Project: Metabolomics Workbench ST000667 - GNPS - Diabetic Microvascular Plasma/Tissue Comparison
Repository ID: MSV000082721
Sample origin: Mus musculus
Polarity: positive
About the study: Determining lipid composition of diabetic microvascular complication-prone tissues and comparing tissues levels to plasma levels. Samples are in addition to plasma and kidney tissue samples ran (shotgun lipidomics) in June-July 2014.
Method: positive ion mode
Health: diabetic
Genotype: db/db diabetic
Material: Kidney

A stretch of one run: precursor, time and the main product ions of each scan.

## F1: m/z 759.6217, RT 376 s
[(86.098,4) / (125.000,9) / (184.073,100) / (184.962,6) / (185.076,39) / (757.136,17)]

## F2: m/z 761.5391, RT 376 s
[(184.073,100) / (185.076,40) / (186.077,29) / (759.139,5)]

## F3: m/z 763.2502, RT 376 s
[(86.098,5) / (184.074,100) / (185.077,39) / (186.079,26) / (187.080,9) / (577.517,7) / (621.490,5) / (623.458,8) / (623.501,85) / (623.531,10) / (628.546,5) / (720.561,7) / (760.149,8)]

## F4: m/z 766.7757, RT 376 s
[(623.501,16) / (624.506,25) / (625.507,100)]

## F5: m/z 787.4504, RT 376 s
[(164.007,9) / (184.072,100) / (185.075,36) / (186.076,22) / (623.514,5) / (624.512,6) / (645.474,13) / (646.483,78) / (664.510,8) / (689.454,6) / (744.464,70) / (784.410,4) / (784.996,4) / (785.056,5) / (785.570,5)]

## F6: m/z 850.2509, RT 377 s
[(223.061,8) / (267.004,5) / (281.051,18) / (285.012,5) / (297.085,8) / (299.066,6) / (341.016,16) / (355.070,54) / (359.027,9) / (371.099,41) / (429.090,23) / (445.118,27) / (503.103,7) / (519.138,12) / (577.113,7) / (651.553,10) / (815.204,21) / (850.244,100)]

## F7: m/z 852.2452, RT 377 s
[(223.061,8) / (267.002,8) / (297.080,10) / (355.069,25) / (356.070,17) / (357.069,17) / (371.099,25) / (372.101,12) / (373.096,13) / (431.092,12) / (445.120,10) / (446.125,9) / (447.102,9) / (447.124,9) / (652.523,8) / (653.539,8) / (817.215,23) / (852.243,100)]

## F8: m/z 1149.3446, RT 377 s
[(623.492,8) / (625.530,11) / (747.555,12) / (758.566,100) / (759.568,9) / (764.529,6) / (766.540,6) / (780.570,12) / (782.564,63)]

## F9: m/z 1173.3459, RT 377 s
[(184.071,22) / (184.085,17) / (623.487,21) / (623.520,24) / (758.573,70) / (764.516,100) / (765.499,17) / (780.541,87) / (780.566,16) / (780.586,16) / (781.544,67) / (782.556,25) / (784.602,44) / (785.584,27) / (804.564,49) / (808.585,23) / (809.570,22) / (830.554,59)]

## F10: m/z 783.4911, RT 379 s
[(184.074,100) / (185.076,14)]

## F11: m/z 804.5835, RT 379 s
[(184.074,21) / (621.489,5) / (649.516,1) / (745.473,3) / (745.501,1) / (746.569,17) / (782.570,12) / (783.579,5) / (784.587,7) / (785.596,2) / (804.582,100)]

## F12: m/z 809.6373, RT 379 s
[(125.000,8) / (184.073,100) / (185.076,38) / (806.990,17)]

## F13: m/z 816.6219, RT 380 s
[(184.073,20) / (630.553,5) / (631.553,25) / (675.532,14) / (758.567,100) / (808.583,13) / (809.585,5)]

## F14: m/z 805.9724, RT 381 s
[(184.073,77) / (185.076,6) / (623.500,10) / (650.522,11) / (746.566,4) / (747.570,88) / (784.583,100) / (785.586,91) / (786.590,7)]

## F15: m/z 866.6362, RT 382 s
[(184.073,13) / (808.584,100) / (866.634,15)]

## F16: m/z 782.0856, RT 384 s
[(184.073,100) / (185.074,6)]

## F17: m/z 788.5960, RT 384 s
[(184.074,11) / (185.075,5) / (186.078,4) / (187.079,1) / (603.531,16) / (647.506,1) / (786.075,1) / (786.604,1) / (788.593,100)]

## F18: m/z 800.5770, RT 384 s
[(184.072,8) / (341.304,5) / (599.482,4) / (600.498,13) / (601.506,21) / (627.535,100) / (650.509,6) / (742.521,15) / (742.547,11) / (783.541,9) / (791.554,5) / (792.551,9) / (800.581,78)]

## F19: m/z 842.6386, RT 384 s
[(184.073,14) / (784.586,100) / (842.634,21)]

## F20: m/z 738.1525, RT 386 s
[(184.076,83) / (185.075,17) / (314.281,10) / (575.510,7) / (577.503,40) / (596.516,14) / (599.491,14) / (600.496,100) / (601.513,53) / (716.503,30) / (717.530,11)]

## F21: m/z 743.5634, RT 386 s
[(314.276,5) / (315.278,5) / (600.501,25) / (601.506,26) / (602.511,100)]

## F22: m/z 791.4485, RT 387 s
[(649.514,29) / (650.519,100)]

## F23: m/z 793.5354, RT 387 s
[(125.000,7) / (184.073,100) / (185.076,30) / (791.035,9)]

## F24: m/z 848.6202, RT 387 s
[(184.073,81) / (185.078,14) / (478.329,9) / (649.507,37) / (649.524,12) / (651.518,5) / (790.561,100) / (834.569,13) / (834.597,4)]

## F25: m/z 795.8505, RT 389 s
[(184.073,100) / (185.076,45) / (186.078,32) / (793.043,6)]

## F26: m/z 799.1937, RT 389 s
[(184.073,100) / (185.076,27) / (186.077,16) / (457.201,5) / (625.528,5) / (626.520,6) / (761.428,6) / (792.601,6) / (793.581,6) / (794.599,6)]

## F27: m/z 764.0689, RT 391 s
[(86.096,6) / (124.999,10) / (166.064,5) / (184.073,86) / (184.961,9) / (185.050,4) / (185.069,4) / (478.324,16) / (496.330,26) / (578.512,8) / (579.543,8) / (623.496,28) / (734.564,100) / (734.600,23) / (735.566,9)]

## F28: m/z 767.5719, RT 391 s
[(184.074,11) / (339.290,9) / (340.293,8) / (625.518,15) / (626.520,100)]

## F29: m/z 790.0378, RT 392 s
[(184.074,12) / (339.293,9) / (340.300,8) / (604.537,5) / (605.550,100) / (626.523,29) / (648.510,5) / (649.520,49) / (731.609,14)]

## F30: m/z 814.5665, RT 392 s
[(184.074,2) / (628.537,4) / (629.549,54) / (631.494,4) / (755.497,17) / (814.564,100)]

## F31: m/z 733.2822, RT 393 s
[(184.073,100) / (185.077,13)]

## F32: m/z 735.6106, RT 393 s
[(86.098,4) / (125.000,9) / (184.073,100) / (184.962,7) / (185.076,38) / (497.342,5) / (733.212,15)]

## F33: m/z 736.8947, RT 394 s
[(125.000,8) / (184.073,100) / (185.076,58) / (186.077,32) / (734.208,11)]

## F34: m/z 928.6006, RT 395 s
[(184.073,11) / (734.567,100) / (928.596,22)]

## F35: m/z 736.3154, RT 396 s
[(125.000,5) / (184.073,100) / (185.076,19)]

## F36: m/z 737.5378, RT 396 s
[(184.073,100) / (185.076,41) / (186.077,30) / (187.081,4)]

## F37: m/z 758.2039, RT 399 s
[(125.001,4) / (184.074,100) / (736.570,7) / (737.588,5) / (739.619,4)]

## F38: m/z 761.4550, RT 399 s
[(125.000,7) / (184.074,100) / (185.076,25) / (759.145,6)]

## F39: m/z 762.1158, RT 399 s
[(125.000,8) / (184.073,100) / (185.076,30) / (759.139,5)]

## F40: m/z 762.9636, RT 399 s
[(125.000,7) / (184.073,100) / (185.076,52) / (186.078,27) / (760.142,10)]

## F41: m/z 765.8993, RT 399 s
[(184.073,27) / (185.077,18) / (186.076,18) / (187.080,5) / (341.305,11) / (580.539,12) / (624.509,21) / (625.518,100)]

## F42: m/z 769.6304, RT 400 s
[(184.073,33) / (628.531,16) / (760.583,100) / (761.587,77)]

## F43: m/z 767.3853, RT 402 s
[(341.305,9) / (342.309,5) / (625.517,36) / (626.522,100)]

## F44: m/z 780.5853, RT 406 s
[(184.074,15) / (353.305,3) / (639.532,62) / (780.575,100)]

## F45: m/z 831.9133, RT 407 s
[(184.075,41) / (810.599,90) / (811.602,100)]

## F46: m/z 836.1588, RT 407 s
[(184.074,100) / (185.077,14)]

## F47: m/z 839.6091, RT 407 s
[(184.074,11) / (185.077,4) / (186.079,3) / (187.015,1) / (187.081,1) / (651.532,1) / (652.525,1) / (653.540,2) / (654.551,13) / (724.507,1) / (779.481,1) / (780.588,1) / (781.582,2) / (781.614,1) / (810.594,3) / (834.609,2) / (835.592,1) / (839.618,100)]

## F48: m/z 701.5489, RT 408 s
[(264.243,5) / (266.284,6) / (267.287,4) / (307.281,4) / (337.273,85) / (338.277,100) / (364.261,43) / (364.290,5) / (365.262,43) / (389.276,7) / (460.279,14) / (560.508,60) / (683.507,10) / (683.535,5)]

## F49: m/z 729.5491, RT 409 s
[(264.269,7) / (337.272,11) / (338.278,8) / (340.293,5) / (393.273,4) / (548.555,3) / (549.542,10) / (585.522,10) / (586.516,23) / (587.526,27) / (588.532,76) / (711.608,14) / (729.551,100)]

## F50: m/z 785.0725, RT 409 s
[(131.091,7) / (184.073,100) / (185.076,15) / (292.296,5) / (330.273,5) / (361.279,10) / (390.267,8) / (599.480,5) / (599.504,18) / (643.570,10)]

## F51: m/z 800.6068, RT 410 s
[(184.073,4) / (198.089,20) / (385.272,37) / (416.289,18) / (508.283,2) / (651.536,9) / (659.539,10) / (787.611,2) / (798.035,4) / (800.611,100)]

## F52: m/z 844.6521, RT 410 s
[(184.073,14) / (786.599,100) / (844.651,15)]

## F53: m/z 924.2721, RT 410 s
[(223.063,3) / (267.002,3) / (281.049,10) / (297.083,3) / (299.055,4) / (341.018,15) / (355.069,49) / (359.016,3) / (371.098,40) / (415.042,4) / (429.088,42) / (445.114,16) / (445.138,5) / (503.106,10) / (519.143,7) / (889.214,10) / (889.244,4) / (924.267,100)]

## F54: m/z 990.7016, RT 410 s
[(137.131,3) / (197.079,36) / (217.183,5) / (273.264,3) / (786.615,7) / (795.973,2) / (871.312,10) / (990.697,100)]

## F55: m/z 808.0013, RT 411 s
[(184.073,55) / (185.076,4) / (749.587,8) / (786.599,98) / (787.603,100)]

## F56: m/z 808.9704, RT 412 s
[(146.982,10) / (184.074,65) / (185.079,6) / (603.532,19) / (625.517,81) / (652.539,4) / (653.538,5) / (749.508,100) / (750.591,9) / (786.603,31) / (787.600,51) / (788.610,41) / (789.609,15)]

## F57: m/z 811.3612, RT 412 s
[(125.000,5) / (184.074,100) / (185.077,8)]

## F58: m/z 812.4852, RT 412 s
[(184.073,100) / (185.076,21) / (186.077,7)]

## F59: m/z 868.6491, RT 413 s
[(184.073,13) / (810.599,100) / (868.651,13)]

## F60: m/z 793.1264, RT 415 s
[(651.531,100) / (652.539,14)]
